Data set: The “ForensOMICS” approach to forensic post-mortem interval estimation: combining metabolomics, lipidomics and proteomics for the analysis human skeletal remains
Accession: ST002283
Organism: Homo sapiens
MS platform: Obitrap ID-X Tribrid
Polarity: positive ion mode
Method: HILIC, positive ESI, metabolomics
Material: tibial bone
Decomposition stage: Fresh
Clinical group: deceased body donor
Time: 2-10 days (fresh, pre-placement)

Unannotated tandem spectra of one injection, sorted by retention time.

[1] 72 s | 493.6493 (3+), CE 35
ProductMz & Relative intensity \\
133.0850 & 619 \\
173.4553 & 887 \\
173.4660 & 999 \\
176.4800 & 233 \\
190.4555 & 241 \\
194.5260 & 235 \\
199.1232 & 277 \\
235.8094 & 234 \\
241.4252 & 219 \\
318.7910 & 376 \\
341.2286 & 235 \\
363.7897 & 468 \\
471.7957 & 287 \\
862.2319 & 263 \\

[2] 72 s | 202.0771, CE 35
ProductMz & Relative intensity \\
52.9152 & 33 \\
119.8850 & 32 \\
169.8148 & 34 \\
195.8960 & 30 \\
202.0768 & 999 \\

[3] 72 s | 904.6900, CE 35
ProductMz & Relative intensity \\
177.1111 & 565 \\
297.9755 & 630 \\
362.8194 & 734 \\
417.1306 & 574 \\
420.8378 & 624 \\
445.6886 & 551 \\
517.9320 & 630 \\
888.6644 & 999 \\

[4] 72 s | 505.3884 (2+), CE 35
ProductMz & Relative intensity \\
133.0852 & 999 \\
173.4605 & 401 \\
177.1113 & 507 \\
221.1381 & 186 \\
225.5761 & 161 \\
260.3807 & 145 \\
330.4459 & 153 \\
362.2206 & 289 \\
362.7213 & 184 \\
436.9174 & 169 \\
482.5338 & 159 \\
547.3290 & 157 \\
887.5444 & 164 \\
981.6974 & 158 \\

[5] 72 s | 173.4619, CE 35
ProductMz & Relative intensity \\
56.9956 & 192 \\
57.9381 & 195 \\
58.1936 & 220 \\
95.6465 & 212 \\
99.8948 & 259 \\
173.4595 & 999 \\

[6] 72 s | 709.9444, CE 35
ProductMz & Relative intensity \\
87.0441 & 399 \\
89.0598 & 999 \\
109.0726 & 152 \\
130.1752 & 150 \\
133.0862 & 678 \\
165.9992 & 147 \\
177.1124 & 252 \\
193.0300 & 143 \\
221.1385 & 155 \\
468.8815 & 151 \\
552.3298 & 204 \\

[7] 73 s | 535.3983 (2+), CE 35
ProductMz & Relative intensity \\
133.0853 & 999 \\
147.3377 & 351 \\
147.3472 & 411 \\
147.3565 & 584 \\
147.3662 & 498 \\
147.3746 & 435 \\
173.4611 & 648 \\
177.1114 & 350 \\
287.2971 & 357 \\
339.2343 & 316 \\
471.7927 & 607 \\
617.0906 & 370 \\
642.5055 & 319 \\
830.6619 & 367 \\

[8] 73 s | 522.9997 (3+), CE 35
ProductMz & Relative intensity \\
133.0853 & 999 \\
173.4585 & 435 \\
173.9546 & 203 \\
177.1113 & 641 \\
206.1302 & 216 \\
221.1375 & 441 \\
265.1645 & 283 \\
307.1083 & 239 \\
323.4588 & 200 \\
679.2572 & 219 \\
698.9315 & 215 \\
719.3558 & 216 \\
861.7144 & 230 \\
1107.2375 & 240 \\

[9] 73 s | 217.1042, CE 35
ProductMz & Relative intensity \\
97.0880 & 188 \\
111.0438 & 232 \\
131.0286 & 211 \\
148.8719 & 196 \\
174.2027 & 223 \\
217.1037 & 999 \\

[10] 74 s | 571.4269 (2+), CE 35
ProductMz & Relative intensity \\
133.0853 & 999 \\
134.0887 & 259 \\
173.4623 & 375 \\
177.1115 & 431 \\
221.1373 & 387 \\
221.6394 & 195 \\
283.1736 & 179 \\
351.4568 & 176 \\
428.7610 & 374 \\
519.4055 & 200 \\
548.1003 & 197 \\
600.9167 & 183 \\
654.6501 & 187 \\
768.0870 & 180 \\

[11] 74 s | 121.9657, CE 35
ProductMz & Relative intensity \\
80.0491 & 999 \\
90.9867 & 671 \\
93.0570 & 717 \\
94.0645 & 709 \\
99.8844 & 628 \\

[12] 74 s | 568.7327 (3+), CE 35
ProductMz & Relative intensity \\
147.3392 & 455 \\
147.3469 & 490 \\
147.3563 & 627 \\
147.3644 & 445 \\
147.3733 & 455 \\
173.4600 & 741 \\
177.1116 & 382 \\
322.5114 & 369 \\
551.4500 & 999 \\
648.0040 & 387 \\
1013.2079 & 393 \\
1028.8975 & 422 \\
1348.7449 & 370 \\
1544.9647 & 446 \\

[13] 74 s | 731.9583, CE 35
ProductMz & Relative intensity \\
87.0440 & 253 \\
89.0598 & 999 \\
104.9224 & 145 \\
113.9720 & 157 \\
133.0862 & 753 \\
177.1126 & 260 \\
246.1093 & 153 \\
269.0883 & 145 \\
302.1639 & 140 \\
326.8249 & 144 \\
428.9220 & 131 \\
486.1112 & 176 \\
494.2977 & 153 \\

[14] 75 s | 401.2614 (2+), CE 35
ProductMz & Relative intensity \\
89.0592 & 991 \\
133.0853 & 658 \\
147.3348 & 579 \\
147.3466 & 604 \\
147.3554 & 833 \\
147.3657 & 852 \\
147.3757 & 747 \\
173.4602 & 999 \\
187.7502 & 548 \\
281.9837 & 646 \\
290.3590 & 588 \\
312.2977 & 577 \\
364.1076 & 625 \\
414.7868 & 607 \\

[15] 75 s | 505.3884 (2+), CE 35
ProductMz & Relative intensity \\
133.0852 & 804 \\
173.4548 & 264 \\
173.4638 & 999 \\
177.1112 & 260 \\
221.1375 & 187 \\
233.5673 & 118 \\
317.6594 & 131 \\
319.1519 & 108 \\
322.2405 & 116 \\
338.7887 & 109 \\
362.2215 & 179 \\
391.6235 & 109 \\
433.0277 & 123 \\
696.4278 & 113 \\

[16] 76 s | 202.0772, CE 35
ProductMz & Relative intensity \\
74.8951 & 33 \\
89.0942 & 30 \\
102.9270 & 32 \\
138.1484 & 30 \\
202.0768 & 999 \\

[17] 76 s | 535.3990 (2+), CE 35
ProductMz & Relative intensity \\
133.0853 & 999 \\
173.4562 & 906 \\
173.4651 & 654 \\
177.1116 & 809 \\
178.1147 & 360 \\
209.6984 & 327 \\
225.0599 & 441 \\
246.2824 & 382 \\
260.4258 & 385 \\
269.8754 & 423 \\
311.0873 & 359 \\
326.8485 & 385 \\
398.9546 & 441 \\
519.4600 & 521 \\

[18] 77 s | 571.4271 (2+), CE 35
ProductMz & Relative intensity \\
133.0852 & 694 \\
134.0887 & 150 \\
150.3242 & 94 \\
151.7585 & 94 \\
163.5079 & 92 \\
173.4578 & 999 \\
173.4672 & 285 \\
177.1113 & 377 \\
190.0105 & 122 \\
190.0529 & 103 \\
221.1371 & 162 \\
261.5737 & 110 \\
397.2410 & 118 \\
461.9672 & 118 \\

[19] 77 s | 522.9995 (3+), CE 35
ProductMz & Relative intensity \\
133.0852 & 999 \\
173.4571 & 605 \\
173.4658 & 534 \\
177.1117 & 544 \\
178.2394 & 308 \\
199.1245 & 365 \\
221.1369 & 337 \\
398.9084 & 306 \\
673.9401 & 319 \\
755.4699 & 322 \\
849.9589 & 362 \\
901.6765 & 342 \\
1267.3488 & 331 \\
1340.4071 & 351 \\

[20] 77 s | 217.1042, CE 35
ProductMz & Relative intensity \\
53.0700 & 174 \\
55.0542 & 175 \\
73.9410 & 169 \\
74.0361 & 156 \\
98.0793 & 198 \\
105.0807 & 222 \\
183.8356 & 184 \\
189.0166 & 174 \\
191.8852 & 180 \\
196.8679 & 191 \\
203.9367 & 177 \\
207.9009 & 187 \\
217.1039 & 999 \\

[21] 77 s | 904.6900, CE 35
ProductMz & Relative intensity \\
108.9780 & 394 \\
131.8734 & 572 \\
133.0850 & 699 \\
141.1030 & 489 \\
142.0377 & 513 \\
161.8653 & 557 \\
177.1113 & 859 \\
199.1537 & 665 \\
306.3831 & 832 \\
385.7892 & 999 \\
490.1302 & 779 \\
580.4837 & 829 \\

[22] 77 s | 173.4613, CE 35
ProductMz & Relative intensity \\
56.5414 & 89 \\
57.2692 & 102 \\
58.8313 & 94 \\
59.4027 & 91 \\
63.7994 & 94 \\
72.1312 & 85 \\
79.0441 & 97 \\
124.7491 & 93 \\
149.2203 & 88 \\
157.0113 & 96 \\
173.4595 & 999 \\

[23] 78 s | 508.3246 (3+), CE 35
ProductMz & Relative intensity \\
133.0852 & 579 \\
173.4544 & 163 \\
173.4628 & 999 \\
173.4676 & 200 \\
177.1111 & 193 \\
186.5218 & 134 \\
199.1251 & 144 \\
221.1374 & 149 \\
491.4286 & 559 \\
556.5212 & 145 \\
618.8567 & 125 \\
973.8254 & 150 \\
1192.9891 & 124 \\
1424.2905 & 137 \\

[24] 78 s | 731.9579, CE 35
ProductMz & Relative intensity \\
87.0441 & 430 \\
89.0598 & 999 \\
111.0878 & 158 \\
117.0915 & 175 \\
133.0861 & 695 \\
173.8232 & 160 \\
177.1133 & 186 \\
204.8727 & 174 \\
221.1391 & 189 \\
363.7379 & 159 \\
510.7944 & 149 \\
628.6794 & 170 \\

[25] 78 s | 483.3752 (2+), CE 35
ProductMz & Relative intensity \\
133.0853 & 999 \\
163.5679 & 302 \\
173.4594 & 604 \\
177.1113 & 417 \\
221.1376 & 367 \\
246.7259 & 298 \\
255.9156 & 344 \\
281.5751 & 281 \\
288.2927 & 269 \\
314.0569 & 332 \\
376.0013 & 352 \\
518.9460 & 300 \\
599.2882 & 317 \\
633.6087 & 311 \\

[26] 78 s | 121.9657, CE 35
ProductMz & Relative intensity \\
82.0403 & 851 \\
93.0567 & 999 \\

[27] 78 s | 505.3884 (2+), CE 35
ProductMz & Relative intensity \\
133.0852 & 643 \\
162.0370 & 92 \\
166.5771 & 83 \\
172.7509 & 85 \\
173.4589 & 999 \\
173.4682 & 197 \\
175.2595 & 104 \\
177.1113 & 245 \\
195.9730 & 80 \\
221.1372 & 146 \\
243.4556 & 90 \\
289.6286 & 112 \\
362.2213 & 238 \\
547.3293 & 112 \\

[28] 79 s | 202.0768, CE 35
ProductMz & Relative intensity \\
57.0186 & 32 \\
60.9405 & 33 \\
72.0300 & 31 \\
76.0874 & 33 \\
76.8772 & 32 \\
109.9816 & 32 \\
118.1548 & 32 \\
202.0768 & 999 \\

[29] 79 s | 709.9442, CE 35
ProductMz & Relative intensity \\
87.0440 & 203 \\
89.0598 & 999 \\
130.9451 & 104 \\
133.0862 & 488 \\
177.1125 & 210 \\
221.9997 & 109 \\
257.9960 & 100 \\
276.9863 & 121 \\
336.9822 & 96 \\
346.3011 & 107 \\
351.0891 & 112 \\
571.2592 & 104 \\
693.9072 & 106 \\

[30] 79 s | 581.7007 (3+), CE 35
ProductMz & Relative intensity \\
147.3395 & 552 \\
147.3480 & 515 \\
147.3568 & 999 \\
147.3646 & 823 \\
173.4613 & 914 \\
177.1114 & 782 \\
310.4834 & 470 \\
323.4268 & 472 \\
540.7385 & 501 \\
561.1423 & 451 \\
743.8903 & 483 \\
872.7222 & 508 \\
1091.1956 & 500 \\
1407.9249 & 589 \\

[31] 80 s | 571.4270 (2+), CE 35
ProductMz & Relative intensity \\
117.0904 & 124 \\
133.0853 & 868 \\
134.0886 & 144 \\
173.4552 & 435 \\
173.4646 & 999 \\
177.1112 & 438 \\
177.6134 & 125 \\
221.1373 & 212 \\
428.7601 & 124 \\
474.1126 & 120 \\
535.8882 & 140 \\
556.9979 & 132 \\
641.6917 & 129 \\
937.9457 & 173 \\

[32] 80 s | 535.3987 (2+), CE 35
ProductMz & Relative intensity \\
117.3514 & 133 \\
129.3766 & 122 \\
133.0851 & 421 \\
134.7164 & 144 \\
173.4618 & 999 \\
198.4230 & 149 \\
198.6587 & 140 \\
199.1242 & 224 \\
206.9514 & 142 \\
221.1373 & 175 \\
246.3687 & 136 \\
294.8911 & 146 \\
570.4841 & 200 \\
847.7942 & 166 \\

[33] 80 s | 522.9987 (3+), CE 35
ProductMz & Relative intensity \\
133.0852 & 636 \\
136.1872 & 117 \\
148.0086 & 120 \\
173.4619 & 999 \\
176.8615 & 131 \\
177.1110 & 310 \\
187.9292 & 132 \\
199.1245 & 231 \\
214.1248 & 136 \\
221.1375 & 281 \\
256.1591 & 129 \\
404.1604 & 142 \\
899.9858 & 180 \\
1202.2231 & 157 \\

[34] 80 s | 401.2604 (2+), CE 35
ProductMz & Relative intensity \\
89.0592 & 355 \\
121.6691 & 149 \\
124.9611 & 148 \\
133.0850 & 199 \\
137.1428 & 160 \\
144.5787 & 149 \\
157.6466 & 182 \\
173.4574 & 999 \\
176.5562 & 172 \\
182.0690 & 196 \\
236.2890 & 196 \\
384.7493 & 227 \\
431.3775 & 232 \\
467.5916 & 266 \\

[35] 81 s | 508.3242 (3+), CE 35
ProductMz & Relative intensity \\
133.0851 & 999 \\
163.1352 & 163 \\
168.5042 & 163 \\
173.4615 & 558 \\
177.1111 & 274 \\
220.9632 & 171 \\
221.1371 & 343 \\
239.1486 & 224 \\
491.4288 & 972 \\
677.8807 & 215 \\
844.5287 & 201 \\
941.4528 & 231 \\
1166.8142 & 214 \\
1266.6174 & 216 \\

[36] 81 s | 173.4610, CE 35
ProductMz & Relative intensity \\
94.0104 & 999 \\
99.9352 & 935 \\
171.0074 & 857 \\

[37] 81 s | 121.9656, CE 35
ProductMz & Relative intensity \\
52.0000 & 485 \\
93.0569 & 999 \\
94.0644 & 882 \\
113.0215 & 542 \\

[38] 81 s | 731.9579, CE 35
ProductMz & Relative intensity \\
87.0441 & 312 \\
89.0598 & 999 \\
133.0862 & 624 \\
177.1124 & 235 \\
186.7756 & 122 \\
291.3549 & 132 \\
297.9319 & 128 \\
327.3119 & 114 \\

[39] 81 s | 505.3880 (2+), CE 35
ProductMz & Relative intensity \\
133.0851 & 999 \\
173.4574 & 395 \\
173.4661 & 285 \\
177.1111 & 393 \\
199.1241 & 180 \\
221.1373 & 314 \\
295.2362 & 184 \\
343.8521 & 152 \\
362.2216 & 476 \\
547.3300 & 282 \\
696.4291 & 173 \\
733.3072 & 170 \\
768.6115 & 198 \\
816.6339 & 182 \\

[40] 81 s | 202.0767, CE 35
ProductMz & Relative intensity \\
54.5654 & 30 \\
66.9475 & 31 \\
70.6154 & 29 \\
119.2767 & 30 \\
157.1526 & 32 \\
173.4240 & 30 \\
173.4444 & 33 \\
173.4532 & 77 \\
173.4606 & 218 \\
173.4680 & 65 \\
173.4777 & 39 \\
202.0768 & 999 \\

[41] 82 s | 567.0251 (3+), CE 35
ProductMz & Relative intensity \\
173.4612 & 999 \\
177.1117 & 68 \\
190.1610 & 58 \\
199.8654 & 59 \\
225.3888 & 61 \\
236.7499 & 60 \\
310.1476 & 73 \\
380.8667 & 59 \\
418.4368 & 81 \\
504.0195 & 73 \\
611.3726 & 79 \\
649.7850 & 72 \\
676.5283 & 75 \\
1676.9137 & 79 \\

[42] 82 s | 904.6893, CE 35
ProductMz & Relative intensity \\
115.9811 & 514 \\
127.0538 & 667 \\
130.9948 & 557 \\
133.0851 & 999 \\
159.8867 & 667 \\
299.9211 & 738 \\
315.3864 & 870 \\
353.7170 & 848 \\
375.7402 & 840 \\

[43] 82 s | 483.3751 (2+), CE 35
ProductMz & Relative intensity \\
133.0853 & 999 \\
147.3512 & 443 \\
147.3600 & 550 \\
147.3701 & 422 \\
173.4600 & 829 \\
177.1115 & 365 \\
201.8141 & 311 \\
210.3472 & 321 \\
221.1378 & 331 \\
283.1736 & 402 \\
455.1763 & 338 \\
509.1432 & 353 \\
588.7744 & 320 \\
773.3970 & 327 \\

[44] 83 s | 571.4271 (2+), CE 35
ProductMz & Relative intensity \\
117.0903 & 179 \\
133.0852 & 999 \\
173.4626 & 553 \\
177.1112 & 348 \\
221.1380 & 190 \\
283.1746 & 140 \\
343.8985 & 139 \\
398.5273 & 137 \\
437.2747 & 188 \\
524.4996 & 146 \\
563.4148 & 213 \\
716.1445 & 162 \\
729.0410 & 168 \\
857.7246 & 179 \\

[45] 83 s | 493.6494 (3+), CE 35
ProductMz & Relative intensity \\
133.0853 & 389 \\
173.4619 & 999 \\
177.1113 & 209 \\
221.1372 & 201 \\
272.5623 & 111 \\
291.8334 & 105 \\
342.5932 & 111 \\
450.6232 & 111 \\
477.4121 & 111 \\
761.1791 & 124 \\
802.0913 & 113 \\
843.0472 & 116 \\
1249.8016 & 122 \\
1288.6676 & 121 \\

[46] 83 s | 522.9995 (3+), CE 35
ProductMz & Relative intensity \\
133.0853 & 458 \\
152.4461 & 136 \\
172.2604 & 142 \\
173.4601 & 999 \\
177.1110 & 475 \\
185.4722 & 139 \\
221.1376 & 296 \\
261.9973 & 173 \\
293.0185 & 156 \\
364.7499 & 151 \\
391.4051 & 172 \\
394.0898 & 164 \\
507.0655 & 219 \\
533.3085 & 174 \\

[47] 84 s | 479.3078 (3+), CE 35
ProductMz & Relative intensity \\
133.0849 & 216 \\
173.4550 & 353 \\
173.4644 & 999 \\
177.1114 & 353 \\
211.3657 & 155 \\
224.8197 & 208 \\
243.9644 & 156 \\
283.4987 & 160 \\
325.3432 & 170 \\
368.2114 & 180 \\
401.7029 & 164 \\
430.8935 & 163 \\
953.0927 & 176 \\
1278.2460 & 168 \\

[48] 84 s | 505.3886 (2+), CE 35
ProductMz & Relative intensity \\
133.0851 & 666 \\
153.8311 & 92 \\
173.4628 & 999 \\
177.1116 & 253 \\
199.1240 & 115 \\
199.6264 & 104 \\
207.1031 & 83 \\
210.6822 & 98 \\
221.1373 & 161 \\
265.1648 & 113 \\
274.3140 & 92 \\
340.2099 & 102 \\
362.7242 & 123 \\
431.7113 & 89 \\

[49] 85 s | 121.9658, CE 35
ProductMz & Relative intensity \\
93.0965 & 648 \\
94.0646 & 999 \\
97.9794 & 680 \\
119.8593 & 683 \\

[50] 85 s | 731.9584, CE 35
ProductMz & Relative intensity \\
87.0440 & 216 \\
89.0598 & 999 \\
112.1029 & 138 \\
133.0862 & 875 \\
155.1471 & 140 \\
164.9055 & 122 \\
169.1256 & 169 \\
173.2132 & 117 \\
177.1121 & 302 \\
180.9286 & 123 \\
181.1741 & 131 \\
221.1391 & 208 \\
371.8181 & 146 \\

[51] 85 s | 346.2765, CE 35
ProductMz & Relative intensity \\
75.0256 & 699 \\
93.0361 & 999 \\
117.0725 & 292 \\
304.2293 & 719 \\

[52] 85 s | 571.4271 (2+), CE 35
ProductMz & Relative intensity \\
133.0852 & 999 \\
148.6795 & 100 \\
163.9209 & 100 \\
164.6024 & 102 \\
173.4579 & 890 \\
173.4671 & 220 \\
173.6192 & 103 \\
177.1113 & 640 \\
191.2757 & 102 \\
207.0481 & 124 \\
221.1376 & 202 \\
428.7620 & 187 \\
518.5813 & 136 \\
578.1292 & 137 \\

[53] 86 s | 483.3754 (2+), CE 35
ProductMz & Relative intensity \\
133.0851 & 321 \\
134.0882 & 167 \\
173.4537 & 252 \\
173.4633 & 999 \\
188.1559 & 142 \\
196.0586 & 136 \\
216.6237 & 144 \\
221.8107 & 146 \\
283.1748 & 192 \\
294.9511 & 164 \\
310.4991 & 165 \\
340.2062 & 161 \\
398.9502 & 151 \\
561.4454 & 205 \\

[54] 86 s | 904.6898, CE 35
ProductMz & Relative intensity \\
155.8092 & 620 \\
190.2218 & 681 \\
192.0265 & 637 \\
210.8667 & 731 \\
236.9831 & 718 \\
238.9971 & 623 \\
282.0457 & 729 \\
404.1916 & 999 \\
480.0663 & 680 \\
555.1619 & 730 \\
605.0823 & 780 \\
691.6487 & 729 \\
721.5880 & 742 \\
816.9752 & 759 \\

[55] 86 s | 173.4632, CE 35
ProductMz & Relative intensity \\
50.0803 & 308 \\
50.1137 & 321 \\
53.0269 & 329 \\
77.4363 & 311 \\
123.5225 & 305 \\
159.8664 & 313 \\
173.4597 & 999 \\

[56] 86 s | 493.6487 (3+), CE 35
ProductMz & Relative intensity \\
133.0851 & 351 \\
147.9476 & 76 \\
173.4592 & 999 \\
175.2418 & 95 \\
177.1117 & 201 \\
342.4467 & 96 \\
429.0187 & 128 \\
440.5870 & 114 \\
711.5600 & 120 \\
1035.8798 & 130 \\
1236.3344 & 142 \\
1402.5751 & 129 \\

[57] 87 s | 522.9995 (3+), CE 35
ProductMz & Relative intensity \\
133.0851 & 522 \\
173.4599 & 999 \\
177.1116 & 195 \\
189.5250 & 107 \\
292.1999 & 160 \\
309.0335 & 113 \\
370.1619 & 135 \\
411.3229 & 128 \\
421.2551 & 142 \\
663.9691 & 140 \\
1004.7987 & 119 \\
1259.6150 & 138 \\
1318.2068 & 128 \\
1502.3531 & 129 \\

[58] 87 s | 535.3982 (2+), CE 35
ProductMz & Relative intensity \\
133.0854 & 377 \\
139.9332 & 180 \\
167.8748 & 201 \\
173.4547 & 414 \\
173.4638 & 999 \\
251.1279 & 182 \\
265.2393 & 206 \\
332.0321 & 189 \\
390.1671 & 193 \\
442.4040 & 238 \\
464.0089 & 229 \\
491.4286 & 283 \\
558.4522 & 212 \\
838.2390 & 237 \\

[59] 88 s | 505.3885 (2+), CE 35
ProductMz & Relative intensity \\
133.0852 & 999 \\
147.3399 & 306 \\
147.3512 & 334 \\
147.3604 & 536 \\
147.3700 & 393 \\
173.4578 & 434 \\
173.4655 & 435 \\
177.1111 & 345 \\
241.4613 & 319 \\
330.8948 & 298 \\
355.9586 & 321 \\
501.6243 & 341 \\
720.0166 & 321 \\
956.4487 & 388 \\

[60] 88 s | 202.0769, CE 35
ProductMz & Relative intensity \\
73.9543 & 28 \\
114.8652 & 32 \\
135.8230 & 26 \\
181.1155 & 36 \\
202.0768 & 999 \\

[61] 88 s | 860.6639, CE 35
ProductMz & Relative intensity \\
108.8732 & 533 \\
115.0090 & 554 \\
129.9301 & 604 \\
133.0851 & 999 \\
234.7342 & 756 \\
544.7573 & 877 \\
565.1897 & 836 \\

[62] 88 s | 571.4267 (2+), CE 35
ProductMz & Relative intensity \\
133.0851 & 500 \\
134.0881 & 105 \\
173.4594 & 999 \\
177.1112 & 271 \\
221.1371 & 136 \\
242.7064 & 84 \\
350.9341 & 89 \\
377.7985 & 86 \\
386.3712 & 102 \\
443.5145 & 90 \\
453.6713 & 96 \\
563.4173 & 90 \\
590.9585 & 84 \\
880.5679 & 91 \\

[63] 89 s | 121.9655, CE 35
ProductMz & Relative intensity \\
93.0567 & 999 \\
105.0108 & 699 \\

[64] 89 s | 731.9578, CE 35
ProductMz & Relative intensity \\
87.0441 & 564 \\
89.0599 & 999 \\
133.0863 & 914 \\
177.1125 & 419 \\
221.1387 & 327 \\
434.2302 & 203 \\
470.6861 & 192 \\
553.2753 & 215 \\

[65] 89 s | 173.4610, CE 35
ProductMz & Relative intensity \\
55.0484 & 904 \\
74.0200 & 953 \\
79.0530 & 999 \\
102.8832 & 922 \\

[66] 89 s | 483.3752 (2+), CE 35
ProductMz & Relative intensity \\
133.0850 & 189 \\
139.9121 & 69 \\
146.5945 & 87 \\
171.3452 & 78 \\
172.6470 & 73 \\
173.4571 & 999 \\
173.4667 & 461 \\
177.1105 & 105 \\
211.9908 & 85 \\
283.1741 & 131 \\
340.2085 & 136 \\
440.7205 & 116 \\
511.8660 & 112 \\
843.1625 & 93 \\

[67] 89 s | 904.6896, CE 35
ProductMz & Relative intensity \\
98.0618 & 528 \\
133.0850 & 822 \\
176.9184 & 752 \\
257.7489 & 876 \\
329.3586 & 840 \\
443.3138 & 999 \\
594.1404 & 834 \\

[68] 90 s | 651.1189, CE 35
ProductMz & Relative intensity \\
87.0435 & 490 \\
89.0591 & 999 \\
90.9908 & 288 \\
102.9728 & 318 \\
133.0853 & 592 \\
136.8383 & 324 \\
153.9414 & 267 \\
221.2797 & 300 \\
294.6785 & 338 \\

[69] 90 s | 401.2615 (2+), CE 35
ProductMz & Relative intensity \\
89.0593 & 208 \\
111.4659 & 113 \\
114.1865 & 105 \\
114.2740 & 105 \\
120.4923 & 102 \\
127.7918 & 119 \\
133.0849 & 310 \\
134.2715 & 123 \\
173.4586 & 999 \\
310.9377 & 170 \\
313.4210 & 163 \\
404.4621 & 165 \\
547.3291 & 174 \\
589.9929 & 183 \\

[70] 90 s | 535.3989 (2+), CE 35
ProductMz & Relative intensity \\
110.6143 & 117 \\
129.8665 & 120 \\
133.0851 & 488 \\
150.3918 & 121 \\
173.4570 & 999 \\
173.4665 & 421 \\
177.1109 & 171 \\
320.7350 & 145 \\
329.6371 & 164 \\
423.4249 & 186 \\
568.6206 & 163 \\
715.0269 & 180 \\
919.5502 & 162 \\
953.6271 & 144 \\

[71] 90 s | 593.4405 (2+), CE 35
ProductMz & Relative intensity \\
133.0851 & 226 \\
151.9473 & 102 \\
156.7410 & 81 \\
173.4614 & 999 \\
177.1118 & 178 \\
197.8943 & 107 \\
212.2277 & 98 \\
213.9059 & 101 \\
221.6385 & 119 \\
306.4410 & 116 \\
310.3106 & 123 \\
731.0430 & 116 \\
961.1496 & 119 \\
1138.0092 & 148 \\

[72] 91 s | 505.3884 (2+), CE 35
ProductMz & Relative intensity \\
133.0852 & 999 \\
172.9384 & 119 \\
173.4571 & 744 \\
173.4665 & 354 \\
176.0429 & 105 \\
177.1111 & 340 \\
199.1243 & 168 \\
221.1371 & 358 \\
235.5118 & 125 \\
238.2920 & 117 \\
243.1505 & 199 \\
244.6551 & 136 \\
362.2209 & 437 \\
547.3282 & 173 \\

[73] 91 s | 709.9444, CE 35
ProductMz & Relative intensity \\
87.0441 & 282 \\
89.0598 & 999 \\
133.0862 & 515 \\
177.1122 & 224 \\
214.1941 & 120 \\
238.1511 & 125 \\
383.1416 & 216 \\
384.1450 & 163 \\
440.2080 & 290 \\
495.2646 & 192 \\
496.2720 & 543 \\
552.3340 & 412 \\
608.3975 & 391 \\
664.4594 & 774 \\

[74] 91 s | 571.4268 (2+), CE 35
ProductMz & Relative intensity \\
133.0852 & 999 \\
134.0886 & 110 \\
153.7286 & 164 \\
168.6836 & 127 \\
173.4636 & 915 \\
177.1113 & 565 \\
203.0730 & 127 \\
221.1373 & 221 \\
311.8725 & 131 \\
428.7616 & 238 \\
459.1212 & 166 \\
563.9196 & 160 \\
680.4125 & 172 \\
789.4440 & 144 \\

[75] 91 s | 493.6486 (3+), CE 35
ProductMz & Relative intensity \\
133.0852 & 339 \\
173.4605 & 999 \\
177.1112 & 145 \\
197.6080 & 111 \\
221.1375 & 144 \\
255.8353 & 99 \\
292.1038 & 108 \\
311.9136 & 107 \\
353.8231 & 116 \\
444.9387 & 117 \\
471.7941 & 125 \\
647.5525 & 120 \\
809.7252 & 124 \\
1125.2312 & 116 \\

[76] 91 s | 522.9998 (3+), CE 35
ProductMz & Relative intensity \\
133.0851 & 410 \\
173.4619 & 999 \\
175.0950 & 104 \\
177.1111 & 121 \\
221.1363 & 109 \\
310.4441 & 109 \\
415.8589 & 100 \\
476.6558 & 97 \\
499.6516 & 102 \\
834.9557 & 100 \\
865.3394 & 119 \\
1119.6620 & 97 \\
1215.5131 & 107 \\
1352.2651 & 107 \\

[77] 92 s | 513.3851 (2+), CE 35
ProductMz & Relative intensity \\
133.0853 & 711 \\
147.3110 & 444 \\
147.3297 & 499 \\
147.3479 & 796 \\
147.3573 & 861 \\
147.3662 & 984 \\
147.3849 & 463 \\
150.2752 & 429 \\
173.4618 & 999 \\
216.7885 & 532 \\
223.6812 & 468 \\
282.8877 & 510 \\
338.1385 & 574 \\
764.9108 & 496 \\

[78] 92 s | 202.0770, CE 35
ProductMz & Relative intensity \\
54.8015 & 34 \\
55.5698 & 31 \\
80.4675 & 39 \\
85.0904 & 37 \\
125.4418 & 36 \\
137.9716 & 36 \\
149.7460 & 39 \\
173.4617 & 123 \\
202.0769 & 999 \\

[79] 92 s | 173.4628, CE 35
ProductMz & Relative intensity \\
74.0672 & 733 \\
92.9371 & 850 \\
107.0742 & 810 \\
126.9118 & 838 \\
147.1039 & 746 \\
147.1418 & 999 \\
152.8461 & 777 \\

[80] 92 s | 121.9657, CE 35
ProductMz & Relative intensity \\
50.9320 & 673 \\
94.0647 & 999 \\

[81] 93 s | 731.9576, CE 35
ProductMz & Relative intensity \\
89.0598 & 999 \\
90.8622 & 182 \\
133.0809 & 245 \\
133.0862 & 672 \\
167.8960 & 219 \\
177.1123 & 301 \\
208.1914 & 194 \\
494.3640 & 176 \\
571.4883 & 188 \\
728.2294 & 181 \\

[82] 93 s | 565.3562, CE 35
ProductMz & Relative intensity \\
89.0592 & 942 \\
105.0694 & 732 \\
106.0420 & 276 \\
133.0852 & 558 \\
143.0384 & 318 \\
282.2778 & 999 \\
310.3089 & 818 \\
412.6721 & 342 \\

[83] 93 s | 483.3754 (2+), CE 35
ProductMz & Relative intensity \\
133.0851 & 291 \\
135.7359 & 90 \\
142.0911 & 102 \\
160.8785 & 101 \\
173.4634 & 999 \\
177.1111 & 145 \\
190.8318 & 94 \\
224.4802 & 107 \\
230.2613 & 96 \\
242.7961 & 94 \\
320.1618 & 107 \\
406.1862 & 104 \\
437.5006 & 110 \\
491.9986 & 119 \\

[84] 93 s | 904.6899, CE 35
ProductMz & Relative intensity \\
115.8576 & 337 \\
116.0953 & 334 \\
120.8965 & 361 \\
133.0851 & 999 \\
167.9542 & 458 \\
211.1129 & 528 \\
243.1004 & 529 \\
246.8549 & 510 \\
251.2197 & 619 \\
252.0550 & 640 \\
479.3550 & 598 \\
648.0725 & 590 \\

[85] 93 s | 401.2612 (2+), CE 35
ProductMz & Relative intensity \\
89.0591 & 528 \\
147.3378 & 657 \\
147.3459 & 617 \\
147.3563 & 976 \\
147.3664 & 881 \\
147.3755 & 793 \\
173.4623 & 999 \\
182.5499 & 537 \\
188.2309 & 587 \\
213.1911 & 521 \\
237.0294 & 606 \\
262.6190 & 514 \\
269.6723 & 581 \\
432.9136 & 665 \\

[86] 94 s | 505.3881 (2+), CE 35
ProductMz & Relative intensity \\
133.0851 & 340 \\
173.4590 & 999 \\
173.4686 & 265 \\
177.1113 & 203 \\
199.7040 & 139 \\
220.0130 & 140 \\
221.1379 & 150 \\
280.8387 & 142 \\
283.0565 & 138 \\
293.4312 & 145 \\
335.7787 & 143 \\
353.2177 & 146 \\
496.2338 & 165 \\
539.5995 & 173 \\

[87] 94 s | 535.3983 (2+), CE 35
ProductMz & Relative intensity \\
121.8353 & 89 \\
133.0850 & 338 \\
136.8803 & 88 \\
140.7721 & 104 \\
148.1168 & 93 \\
163.9074 & 96 \\
173.4546 & 262 \\
173.4638 & 999 \\
276.8458 & 130 \\
308.5920 & 127 \\
494.3116 & 120 \\
552.8846 & 126 \\
942.4556 & 133 \\
1003.1256 & 136 \\

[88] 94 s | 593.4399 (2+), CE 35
ProductMz & Relative intensity \\
133.0851 & 999 \\
147.3471 & 452 \\
147.3557 & 874 \\
147.3661 & 548 \\
147.3747 & 377 \\
173.4607 & 835 \\
177.1121 & 633 \\
221.1376 & 450 \\
236.5642 & 369 \\
305.8184 & 475 \\
311.3815 & 422 \\
327.9327 & 365 \\
668.6265 & 433 \\
1096.4800 & 405 \\

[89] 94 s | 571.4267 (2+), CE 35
ProductMz & Relative intensity \\
117.0902 & 175 \\
133.0851 & 863 \\
134.0884 & 163 \\
155.3524 & 158 \\
173.4535 & 226 \\
173.4635 & 999 \\
177.1113 & 437 \\
221.1377 & 146 \\
257.1505 & 133 \\
280.7412 & 136 \\
327.1797 & 139 \\
428.7622 & 359 \\
1039.6335 & 148 \\
1136.7725 & 142 \\

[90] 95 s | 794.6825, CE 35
ProductMz & Relative intensity \\
130.1583 & 999 \\
131.1615 & 288 \\
154.0526 & 106 \\
159.0180 & 96 \\
163.1283 & 101 \\
194.9508 & 129 \\
197.8439 & 126 \\
240.1976 & 114 \\
494.3896 & 159 \\

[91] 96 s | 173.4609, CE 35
ProductMz & Relative intensity \\
55.1843 & 394 \\
74.2575 & 332 \\
76.5929 & 393 \\
89.1048 & 302 \\
101.6667 & 309 \\
138.9373 & 306 \\
145.8015 & 302 \\
147.3285 & 298 \\
147.3482 & 616 \\
147.3579 & 999 \\
147.3673 & 420 \\
147.3775 & 429 \\
159.2887 & 343 \\
173.4599 & 939 \\
